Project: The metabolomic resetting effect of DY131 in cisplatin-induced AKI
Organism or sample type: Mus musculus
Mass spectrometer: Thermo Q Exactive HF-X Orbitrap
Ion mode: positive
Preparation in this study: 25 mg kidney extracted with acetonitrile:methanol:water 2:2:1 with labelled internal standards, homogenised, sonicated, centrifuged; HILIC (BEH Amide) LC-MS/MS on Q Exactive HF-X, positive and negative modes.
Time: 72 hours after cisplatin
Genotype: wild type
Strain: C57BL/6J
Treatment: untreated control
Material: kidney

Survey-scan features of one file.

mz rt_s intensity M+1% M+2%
238.2 23 1.9e4 - -
72.1 23 6.0e3 - -
184.2 24 1.1e4 - -
420.0 25 1.8e5 - -
396.1 25 1.1e5 - -
379.1 25 8.0e4 - -
271.1 25 5.9e4 - -
243.1 26 2.8e5 16 -
369.3 26 2.7e5 - -
340.1 26 1.3e5 - -
176.1 26 6.9e4 - -
230.1 26 5.3e4 - -
475.3 26 4.7e4 - -
285.1 26 4.5e4 - -
113.1 27 8.6e4 - -
204.0 27 1.4e4 - -
110.1 28 1.4e5 - -
96.0 28 1.0e5 - -
351.0 28 8.7e4 - -
252.1 28 2.8e4 - -
254.1 28 2.0e4 - -
216.1 28 1.0e4 - -
307.2 30 1.8e4 - -
612.2 30 1.3e5 - -
399.3 30 1.2e5 - -
322.1 30 1.0e5 - -
182.1 30 8.7e4 - -
331.2 30 7.5e4 - -
777.3 30 6.4e4 - -
920.8 30 5.8e4 - -
361.3 31 3.3e5 - -
311.2 31 3.1e5 - -
686.6 31 3.1e5 48 -
713.5 31 2.2e5 53 -
341.3 31 2.0e5 - -
641.5 31 1.7e5 58 -
396.2 31 1.7e5 - -
355.1 31 1.6e5 - -
246.0 31 1.5e5 - -
293.2 31 1.3e5 - -
689.5 31 1.2e5 - -
846.6 31 1.1e5 69 -
647.5 31 5.5e4 - -
248.1 31 5.3e4 - -
651.5 31 4.4e4 - -
227.2 31 3.5e4 - -
696.5 31 3.3e4 - -
649.5 31 3.2e4 - -
236.1 31 2.8e4 - -
383.3 32 3.2e5 - -
445.4 32 2.8e5 - -
634.6 32 2.2e5 - -
335.0 32 1.8e5 - -
165.1 32 1.1e5 - -
285.2 32 9.0e4 - -
617.5 32 8.5e4 - -
287.2 32 6.8e4 - -
753.5 32 6.3e4 62 -
177.2 32 5.3e4 - -
777.5 32 4.3e4 - -
620.6 33 3.3e5 - -
626.6 33 2.9e5 - -
644.6 33 2.4e5 - -
340.2 33 2.4e5 - -
444.4 33 1.6e5 - -
161.1 33 1.2e5 - -
135.1 33 1.2e5 - -
175.1 33 1.0e5 - -
367.3 33 8.8e4 - -
427.3 33 7.2e4 - -
205.2 33 5.9e4 - -
163.1 33 5.6e4 - -
503.3 34 3.0e5 - -
336.3 34 2.9e5 - -
133.1 34 2.4e5 - -
108.1 34 1.7e5 - -
170.1 34 1.3e5 - -
149.1 34 1.2e5 - -
99.0 34 1.2e5 - -
153.1 34 1.1e5 - -
397.3 34 9.6e4 - -
329.2 34 9.4e4 - -
158.1 34 6.8e4 - -
209.2 34 6.3e4 - -
240.2 34 4.0e4 - -
421.3 35 3.0e5 - -
109.1 35 2.9e5 - -
403.2 35 2.9e5 - -
373.1 35 2.2e5 - -
95.1 35 2.0e5 - -
156.1 35 1.8e5 - -
115.1 35 1.8e5 - -
142.1 35 1.5e5 - -
335.3 35 1.0e5 - -
273.2 35 1.0e5 - -
159.1 35 8.4e4 - -
93.0 35 6.2e4 - -
210.2 35 6.1e4 - -
205.0 35 5.0e4 - -
151.1 35 4.4e4 - -
226.2 36 1.7e5 - -
119.1 36 1.4e5 - -
165.9 36 1.2e5 - -
194.2 36 1.1e5 - -
157.1 36 1.0e5 - -
107.1 36 7.6e4 - -
117.1 36 6.8e4 - -
237.1 37 2.7e5 - -
155.1 37 2.4e5 - -
217.1 38 3.1e5 - -
599.5 38 3.1e5 - -
858.6 39 2.9e5 - -
74.1 39 2.4e5 - -
747.6 40 3.2e5 - -
183.2 40 9.9e4 - -
154.1 40 9.5e4 - -
104.1 40 3.4e5 - -
217.2 41 8.8e4 - -
140.1 43 2.9e5 - -
94.1 43 9.5e4 - -
203.1 45 3.5e5 - -
168.1 45 1.4e5 - -
274.3 45 1.1e5 - -
361.3 46 6.7e4 - -
189.1 47 3.4e5 - -
169.1 47 3.3e5 - -
339.3 47 2.0e5 - -
191.1 48 3.1e5 - -
137.1 48 1.1e5 - -
171.1 49 2.1e5 - -
698.6 49 1.7e5 - -
199.1 49 1.2e5 - -
194.1 49 9.7e4 - -
84.1 49 7.5e4 - -
154.1 49 6.5e4 - -
201.1 49 5.1e4 - -
140.1 49 2.9e5 - -
148.0 49 2.4e5 - -
167.2 49 1.4e5 - -
207.1 49 7.8e4 - -
155.1 49 7.5e4 - -
212.2 50 2.1e5 - -
246.1 50 1.7e5 - -
141.1 50 1.0e5 - -
153.1 50 8.0e4 - -
233.1 51 3.5e5 - -
144.1 51 2.9e5 - -
158.1 51 2.3e5 - -
85.1 51 1.2e5 - -
142.1 51 1.2e5 - -
253.1 52 2.8e5 - -
81.0 52 1.8e5 - -
98.1 52 7.8e4 - -
752.6 54 1.2e5 - -
879.6 54 9.6e4 - -
199.0 54 6.2e4 - -
221.1 54 5.4e4 - -
81.0 56 1.9e5 - -
99.1 56 1.4e5 - -
138.1 56 1.3e5 - -
330.3 56 1.1e5 - -
858.6 57 1.0e5 - -
149.1 57 6.1e4 - -
208.2 58 3.4e5 - -
219.1 58 1.6e5 - -
157.1 58 1.5e5 - -
89.1 59 1.8e5 - -
742.5 59 3.5e5 - -
95.1 60 2.0e5 - -
575.5 61 3.0e5 - -
140.1 62 2.8e5 - -
88.1 63 1.4e5 - -
104.1 64 2.5e5 - -
864.6 65 1.8e5 - -
167.1 66 1.9e5 - -
99.1 66 1.4e5 - -
155.1 68 1.4e5 - -
144.1 69 3.4e5 - -
858.6 69 1.5e5 - -
245.1 69 1.0e5 - -
100.1 70 9.6e4 - -
99.1 71 1.6e5 - -
88.1 72 1.8e5 - -
626.5 73 9.5e4 - -
94.1 74 7.7e4 - -
84.6 74 5.0e4 - -
770.6 75 2.6e5 - -
109.0 75 1.2e5 - -
142.1 75 8.4e4 - -
385.3 76 1.2e5 - -
698.6 76 9.1e4 - -
191.1 77 1.5e5 - -
623.5 77 1.1e5 - -
89.1 77 1.0e5 - -
274.2 77 7.8e4 - -
860.6 81 1.1e5 - -
171.1 82 1.8e5 - -
127.1 82 1.4e5 - -
742.5 83 2.2e5 - -
137.1 83 8.3e4 - -
85.1 85 1.4e5 - -
116.1 86 1.6e5 - -
90.1 86 1.1e5 - -
98.1 86 7.3e4 - -
83.1 86 3.2e5 - -
212.2 86 7.7e4 - -
747.6 87 2.3e5 - -
89.1 87 1.2e5 - -
168.1 87 1.2e5 - -
138.1 87 7.6e4 - -
185.1 88 8.8e4 - -
97.0 89 2.9e5 - -
726.5 89 1.5e5 - -
752.6 91 2.4e5 - -
191.1 91 1.4e5 - -
757.6 92 2.3e5 - -
98.1 94 6.9e4 - -
140.1 95 2.5e5 - -
80.1 96 6.1e4 - -
169.1 96 1.5e5 - -
81.0 96 1.3e5 - -
359.1 96 8.7e4 - -
140.1 97 3.0e5 - -
82.2 97 5.3e4 - -
74.1 98 1.9e5 - -
131.1 98 1.1e5 - -
155.1 98 8.4e4 - -
162.1 99 1.7e5 - -
296.1 99 1.5e5 - -
83.1 100 3.5e5 - -
139.1 100 2.7e5 - -
256.3 101 3.0e5 - -
89.1 102 8.4e4 - -
150.1 104 1.5e5 - -
194.1 104 1.1e5 - -
385.3 104 8.0e4 - -
148.1 104 6.7e4 - -
199.2 105 6.3e4 - -
726.5 106 1.4e5 - -
625.5 106 1.1e5 - -
623.5 106 1.1e5 - -
721.6 106 7.9e4 - -
140.1 107 2.5e5 - -
752.6 107 1.8e5 - -
98.1 107 7.8e4 - -
164.1 107 6.6e4 - -
154.1 108 1.2e5 - -
371.2 109 1.1e5 - -
733.6 110 3.0e5 - -
85.1 111 1.4e5 - -
224.1 113 8.3e4 - -
209.2 113 4.4e4 - -
222.0 114 5.8e4 - -
198.1 114 5.3e4 - -
120.1 115 1.1e5 - -
162.1 115 1.1e5 - -
165.1 115 4.6e4 - -
226.2 116 1.1e5 - -
86.1 117 3.0e5 - -
207.1 117 1.6e5 - -
821.6 117 1.4e5 - -
96.0 117 7.1e4 - -
754.5 118 1.7e5 - -
74.1 118 1.6e5 - -
340.1 119 1.0e5 - -
600.5 119 1.0e5 - -
168.1 119 4.8e4 - -
113.1 120 2.1e5 - -
187.1 120 8.1e4 - -
272.3 121 1.8e5 - -
152.1 121 5.4e4 - -
241.0 122 7.7e4 - -
777.6 123 7.7e4 - -
98.1 123 5.9e4 - -
80.0 123 4.1e4 - -
139.1 125 2.5e5 - -
232.1 125 1.3e5 - -
628.5 125 9.0e4 - -
158.1 125 5.9e4 - -
118.1 125 5.1e4 - -
140.1 126 2.6e5 - -
770.6 127 3.4e5 - -
89.1 127 1.0e5 - -
302.3 128 1.9e5 - -
166.0 128 1.5e5 - -
127.1 130 1.5e5 - -
745.6 131 3.2e5 - -
627.5 131 2.0e5 - -
85.1 131 1.1e5 - -
155.1 131 4.9e4 - -
182.1 131 3.9e4 - -
82.1 131 2.9e4 - -
95.0 132 1.0e5 - -
186.1 132 5.5e4 - -
116.1 132 5.4e4 - -
789.6 133 3.3e5 - -
747.6 133 2.9e5 - -
140.1 133 2.5e5 - -
771.6 133 1.0e5 - -
175.1 133 3.9e4 - -
137.0 134 2.8e5 - -
208.2 134 2.2e5 - -
90.1 134 1.7e5 - -
251.1 135 1.5e5 - -
117.1 135 3.6e4 - -
83.1 136 3.3e5 - -
244.1 136 1.9e5 - -
743.5 136 1.9e5 - -
148.1 136 5.2e4 - -
140.1 137 2.5e5 - -
730.5 137 2.3e5 - -
599.5 137 1.6e5 - -
718.6 137 1.6e5 - -
340.1 138 2.2e5 - -
754.5 138 1.2e5 - -
198.1 138 7.2e4 - -
152.1 138 6.5e4 - -
265.1 138 5.0e4 - -
211.1 139 2.6e5 - -
160.1 139 2.2e5 - -
209.1 139 5.9e4 - -
237.2 139 5.2e4 - -
236.1 139 4.1e4 - -
100.1 140 1.8e5 - -
731.5 140 9.8e4 - -
227.1 140 4.8e4 - -
196.1 142 4.0e4 - -
813.6 144 1.2e5 - -
199.1 144 8.9e4 - -
286.1 144 6.5e4 - -
575.5 144 6.4e4 - -
175.1 144 5.5e4 - -
208.2 145 2.7e5 - -
720.6 145 3.3e5 49 -
716.5 145 3.0e5 45 -
140.1 145 2.9e5 - -
97.0 145 2.9e5 - -
132.1 145 1.1e5 - -
269.2 145 8.0e4 - -
198.1 145 6.3e4 - -
212.1 146 2.7e5 - -
112.1 146 2.0e5 - -
719.6 146 8.0e4 - -
821.6 146 5.6e4 - -
704.5 146 5.2e4 - -
168.1 146 4.5e4 - -
224.1 146 4.3e4 - -
95.1 147 1.1e5 - -
258.1 147 9.0e4 - -
692.6 147 8.0e4 - -
178.1 147 7.5e4 - -
162.1 148 2.6e5 - -
139.1 148 2.0e5 - -
138.1 148 1.8e5 - -
235.1 148 1.4e5 - -
218.1 148 6.7e4 - -
360.3 148 4.9e4 - -
91.1 148 4.6e4 - -
252.1 148 2.8e4 - -
326.1 149 3.3e5 16 -
198.1 149 7.3e4 - -
340.1 150 2.3e5 - -
194.2 150 1.1e5 - -
303.1 150 1.0e5 - -
323.1 150 7.4e4 - -
260.1 150 6.9e4 - -
270.1 150 3.6e4 - -
140.1 151 2.4e5 - -
159.1 151 1.1e5 - -
239.1 151 3.7e4 - -
120.1 152 1.2e5 - -
178.1 152 1.1e5 - -
96.1 152 9.7e4 - -
98.1 152 9.4e4 - -
180.1 152 6.9e4 - -
115.1 152 6.9e4 - -
226.2 152 5.0e4 - -
536.2 152 4.4e4 - -
266.2 152 4.0e4 - -
210.0 152 3.9e4 - -
228.2 152 3.6e4 - -
82.1 152 3.2e4 - -
707.5 153 2.1e5 - -
247.1 153 1.8e5 - -
144.1 153 1.6e5 - -
288.3 153 1.3e5 - -
143.1 153 1.2e5 - -
256.1 153 1.0e5 - -
109.1 153 8.2e4 - -
310.2 153 5.5e4 - -
225.1 153 3.1e4 - -
165.1 154 2.7e5 - -
253.1 154 1.7e5 - -
160.0 154 1.1e5 - -
153.1 154 1.1e5 - -
186.1 154 1.0e5 - -
337.1 154 1.0e5 - -
265.1 154 5.0e4 - -
157.1 154 4.9e4 - -
173.1 154 4.8e4 - -
